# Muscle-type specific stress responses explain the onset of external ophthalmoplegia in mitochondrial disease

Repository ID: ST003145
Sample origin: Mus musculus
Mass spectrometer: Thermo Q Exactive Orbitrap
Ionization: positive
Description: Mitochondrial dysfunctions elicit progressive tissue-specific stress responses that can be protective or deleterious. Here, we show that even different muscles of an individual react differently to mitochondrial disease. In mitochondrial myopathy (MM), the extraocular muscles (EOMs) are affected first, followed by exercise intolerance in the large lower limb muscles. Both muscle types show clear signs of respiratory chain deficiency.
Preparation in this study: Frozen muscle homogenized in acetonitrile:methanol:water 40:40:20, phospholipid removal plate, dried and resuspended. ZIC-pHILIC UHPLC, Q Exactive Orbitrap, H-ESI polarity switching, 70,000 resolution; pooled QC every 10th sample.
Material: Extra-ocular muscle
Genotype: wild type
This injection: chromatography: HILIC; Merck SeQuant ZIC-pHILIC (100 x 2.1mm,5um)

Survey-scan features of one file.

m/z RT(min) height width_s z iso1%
420.332 2.29 1.3e6 21 - -
311.222 2.29 1.3e6 20 - -
309.206 2.29 1.2e6 21 - -
324.290 2.29 1.2e6 24 - -
315.253 2.29 1.1e6 14 - -
354.337 2.29 1.1e6 21 - -
358.259 2.29 1.1e6 17 - -
285.242 2.29 1.1e6 22 - -
285.206 2.29 9.5e5 19 - -
360.275 2.29 9.0e5 23 - -
323.258 2.29 8.2e5 23 - -
246.152 2.29 7.7e5 13 - -
370.332 2.29 7.5e5 22 - -
384.772 2.29 7.4e5 24 - -
347.279 2.29 5.3e5 16 - -
340.248 2.29 4.9e5 17 - -
420.310 2.29 4.7e5 13 - -
311.185 2.29 4.2e5 12 - -
291.196 2.29 4.0e5 23 - -
317.269 2.29 4.0e5 8 - -
327.217 2.29 4.0e5 15 - -
339.253 2.29 3.7e5 14 - -
350.201 2.31 2.0e6 28 1 25
327.253 2.31 1.6e6 20 - -
617.598 2.31 1.3e6 20 - -
368.264 2.31 1.0e6 17 - -
149.023 2.31 8.5e5 27 - -
596.291 2.31 8.5e5 14 - -
339.208 2.31 8.4e5 21 - -
368.316 2.31 8.2e5 26 - -
350.326 2.31 7.7e5 19 - -
271.190 2.31 7.3e5 21 - -
300.290 2.31 7.3e5 26 - -
321.206 2.31 7.1e5 19 - -
253.180 2.31 7.1e5 28 - -
388.342 2.31 7.0e5 29 - -
239.201 2.31 6.0e5 27 - -
295.190 2.31 6.0e5 16 - -
280.104 2.31 5.9e5 12 - -
374.289 2.31 5.7e5 20 - -
